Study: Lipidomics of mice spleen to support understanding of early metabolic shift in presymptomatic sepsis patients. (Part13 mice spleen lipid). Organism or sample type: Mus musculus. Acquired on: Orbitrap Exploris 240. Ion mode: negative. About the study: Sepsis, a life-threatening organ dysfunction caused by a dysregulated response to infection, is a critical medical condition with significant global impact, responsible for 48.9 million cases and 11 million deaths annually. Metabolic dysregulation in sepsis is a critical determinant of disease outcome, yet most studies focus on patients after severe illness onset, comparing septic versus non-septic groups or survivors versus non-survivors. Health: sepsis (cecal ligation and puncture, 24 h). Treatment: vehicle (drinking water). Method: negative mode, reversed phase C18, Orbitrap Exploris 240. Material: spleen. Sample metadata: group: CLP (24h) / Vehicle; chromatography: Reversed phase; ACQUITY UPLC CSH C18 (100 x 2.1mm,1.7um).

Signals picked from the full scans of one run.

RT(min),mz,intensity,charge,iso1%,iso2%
13.75,1066.089,1.3e5,1,83,89
13.75,1297.108,1.1e5,-,-,-
13.76,1449.968,1.3e5,1,58,-
13.76,910.652,1.2e5,1,53,-
13.77,1040.122,5.3e5,1,78,-
13.77,964.211,3.8e5,-,-,-
13.77,1050.150,3.0e5,1,94,99
13.77,977.231,3.0e5,1,99,80
13.77,1032.091,2.1e5,1,73,57
13.77,1031.093,1.9e5,-,-,-
13.77,715.573,1.9e5,-,-,-
13.77,522.083,1.8e5,1,49,-
13.77,661.110,1.8e5,1,54,-
13.77,1182.202,1.7e5,-,-,-
13.77,1163.210,1.4e5,-,-,-
13.77,1174.197,1.3e5,-,-,-
13.77,372.901,1.3e5,-,-,-
13.77,1030.092,1.3e5,-,-,-
13.77,294.953,1.2e5,-,-,-
13.77,1072.169,1.2e5,-,-,-
13.78,1154.191,6.1e5,1,86,57
13.78,1042.121,5.9e5,1,64,47
13.78,1180.206,3.2e5,-,-,-
13.78,521.083,2.4e5,-,-,-
13.78,861.183,2.1e5,1,81,80
13.78,259.934,1.3e5,-,-,-
13.78,1204.100,1.0e5,-,-,-
13.79,1390.003,2.6e5,1,97,94
13.79,207.837,1.6e5,-,-,-
13.79,1193.096,1.4e5,1,86,-
13.79,1388.002,1.2e5,1,137,-
13.79,384.935,1.2e5,-,-,-
13.80,205.840,1.8e5,-,-,-
13.80,229.921,1.3e5,-,-,-
13.80,879.123,1.2e5,-,-,-
13.80,1103.201,1.1e5,1,74,-
13.80,582.880,1.0e5,-,-,-
13.81,949.162,4.8e5,1,89,77
13.81,1039.215,3.5e5,1,99,90
13.81,219.845,2.5e5,-,-,-
13.81,221.842,1.7e5,-,-,-
13.81,1077.187,1.5e5,1,88,-
13.81,1076.190,1.3e5,-,-,-
13.81,263.889,1.2e5,-,-,-
13.81,1176.104,1.2e5,1,70,-
13.81,1075.188,1.1e5,-,-,-
13.81,912.670,1.1e5,-,-,-
13.81,1174.110,1.1e5,-,-,-
13.81,215.868,1.1e5,-,-,-
13.82,664.588,8.4e5,1,41,12
13.82,628.544,3.8e5,1,47,41
13.82,654.559,3.7e5,-,-,-
13.82,772.585,3.7e5,1,46,-
13.82,1323.108,1.3e5,1,108,105
13.83,655.563,5.5e5,1,45,-
13.83,706.560,2.8e5,1,51,-
13.83,1101.253,2.5e5,1,98,100
13.83,732.576,2.1e5,-,-,-
13.85,1095.218,5.1e5,-,-,-
13.85,1147.090,4.5e5,1,54,34
13.85,1173.227,4.2e5,-,-,-
13.85,1145.091,3.1e5,-,-,-
13.85,461.116,2.9e5,1,46,19
13.85,912.624,2.6e5,1,76,50
13.85,953.589,2.5e5,1,53,-
13.85,984.630,2.5e5,1,62,-
13.85,867.648,2.3e5,1,59,-
13.85,1114.228,2.3e5,-,-,-
13.85,567.088,2.1e5,1,48,-
13.85,1400.028,2.0e5,1,65,55
13.85,1058.634,1.9e5,1,62,-
13.85,939.642,1.8e5,-,-,-
13.85,1010.130,1.7e5,-,-,-
13.85,1009.131,1.6e5,-,-,-
13.85,943.559,1.5e5,1,49,-
13.85,938.632,1.5e5,-,-,-
13.85,1021.575,1.5e5,1,75,-
13.85,1052.618,1.4e5,-,-,-
13.85,893.155,1.4e5,1,83,-
13.85,980.613,1.3e5,1,73,-
13.85,607.328,1.3e5,-,-,-
13.85,1006.619,1.3e5,1,75,-
13.85,1161.156,1.2e5,-,-,-
13.85,1090.124,1.2e5,-,-,-
13.85,1123.237,1.1e5,-,-,-
13.85,1089.563,1.1e5,1,69,-
13.85,1427.118,1.1e5,1,133,-
13.85,1398.032,1.0e5,-,-,-
13.86,990.646,5.8e5,1,63,-
13.86,1146.092,3.9e5,-,-,-
13.86,1380.108,3.0e5,1,104,78
13.86,1266.229,3.0e5,-,-,-
13.86,1121.243,2.9e5,-,-,-
13.86,1379.108,2.1e5,-,-,-
13.86,798.602,2.0e5,1,62,-
13.86,803.105,2.0e5,1,72,54
13.86,927.677,1.8e5,1,66,-
13.86,1037.234,1.5e5,-,-,-
13.86,1191.098,1.3e5,1,97,-
13.86,933.531,1.2e5,1,43,87
13.86,1074.603,1.1e5,-,-,-
13.86,377.273,1.0e5,-,-,-
13.86,1012.128,1.0e5,-,-,-
13.87,896.643,8.3e5,1,60,15
13.87,493.242,2.6e5,1,27,-
13.87,833.674,1.9e5,1,54,-
13.87,1383.873,1.7e5,1,84,-
13.88,1263.137,2.7e5,1,122,-
13.88,1247.218,2.2e5,1,115,-
13.88,964.631,1.7e5,1,78,-
13.88,1163.218,1.2e5,1,67,-
13.89,1304.210,1.2e5,1,77,-
13.89,504.135,1.0e5,-,-,-
13.90,703.581,5.5e5,-,-,-
13.90,806.607,3.6e5,1,58,-
13.90,779.492,3.6e5,-,-,-
13.90,804.582,2.4e5,-,-,-
13.90,789.520,2.0e5,-,-,-
13.90,1380.221,1.2e5,1,94,-
13.91,654.560,3.1e5,-,-,-
13.91,822.600,1.5e5,-,-,-
13.92,664.588,8.6e5,1,57,-
13.92,1351.170,2.5e5,1,117,84
13.93,1346.227,6.0e5,1,110,-
13.93,1037.235,5.3e5,1,86,75
13.93,1011.200,4.3e5,1,52,-
13.93,1261.286,4.1e5,1,91,67
13.93,203.074,3.8e5,-,-,-
13.93,1361.293,2.0e5,1,92,-
13.93,440.889,2.0e5,-,-,-
13.93,1390.172,1.9e5,-,-,-
13.93,424.911,1.5e5,-,-,-
13.93,232.915,1.4e5,-,-,-
13.93,1185.187,1.2e5,-,-,-
13.93,442.894,1.1e5,-,-,-
13.94,521.083,6.1e5,-,-,-
13.94,952.234,5.9e5,1,89,35
13.94,951.234,4.9e5,-,-,-
13.94,522.083,4.1e5,-,-,-
13.94,1103.252,3.8e5,-,-,-
13.94,339.200,2.8e5,-,-,-
13.94,201.071,2.7e5,-,-,-
13.94,1366.136,2.3e5,1,129,-
13.94,1260.287,2.2e5,-,-,-
13.94,1102.188,1.9e5,-,-,-
13.94,1373.180,1.8e5,-,-,-
13.94,936.111,1.7e5,-,-,-
13.94,227.494,1.6e5,-,-,-
13.94,1267.140,1.6e5,-,-,-
13.94,1303.213,1.3e5,-,-,-
13.95,1097.203,8.3e5,1,84,99
13.95,1341.192,6.0e5,1,70,46
13.95,1151.188,4.3e5,1,97,-
13.95,1101.257,3.1e5,-,-,-
13.95,914.666,2.5e5,-,-,-
13.95,576.863,1.5e5,-,-,-
13.95,1359.299,1.5e5,-,-,-
13.95,326.188,1.3e5,-,-,-
13.95,1375.183,1.2e5,-,-,-
13.96,1203.178,6.9e5,1,116,107
13.96,1179.178,5.6e5,1,43,-
13.96,913.662,2.7e5,-,-,-
13.96,1156.183,2.2e5,-,-,-
13.96,288.936,2.2e5,-,-,-
13.96,1386.174,1.9e5,1,117,-
13.96,508.876,1.6e5,-,-,-
13.98,1277.100,4.2e5,1,118,-
13.99,1184.268,8.1e5,1,92,50
13.99,1183.268,6.8e5,-,-,-
13.99,1202.193,3.2e5,-,-,-
13.99,1212.224,1.3e5,-,-,-
13.99,1112.309,1.3e5,-,-,-
14.00,1192.163,5.7e5,1,109,-
14.00,1184.133,2.9e5,1,80,76
14.00,1183.132,1.8e5,-,-,-
14.00,1182.122,1.4e5,-,-,-
14.00,1199.149,1.2e5,-,-,-
14.00,1381.218,1.1e5,1,81,-
14.01,1379.221,1.1e5,-,-,-
14.02,806.606,3.0e5,1,49,-
14.04,1146.135,6.6e5,1,70,47
14.04,507.121,6.2e5,1,43,26
14.04,1154.162,6.1e5,1,100,107
14.04,1120.242,6.0e5,1,67,40
14.04,1144.133,5.4e5,1,92,-
14.04,1125.208,4.8e5,1,99,94
14.04,970.192,4.5e5,1,44,-
14.04,1330.038,3.2e5,1,86,71
14.04,1329.043,2.1e5,-,-,-
14.04,996.078,1.7e5,1,99,67
14.04,995.076,1.6e5,-,-,-
14.04,1328.040,1.6e5,-,-,-
14.04,1319.143,1.4e5,1,131,-
14.04,1339.071,1.1e5,1,113,69
14.04,1233.262,1.0e5,1,101,-
14.05,1114.228,2.7e5,-,-,-
14.05,637.588,2.3e5,1,42,-
14.05,856.687,1.9e5,-,-,-
14.06,789.144,5.7e5,1,73,52
14.06,747.136,3.7e5,1,44,15
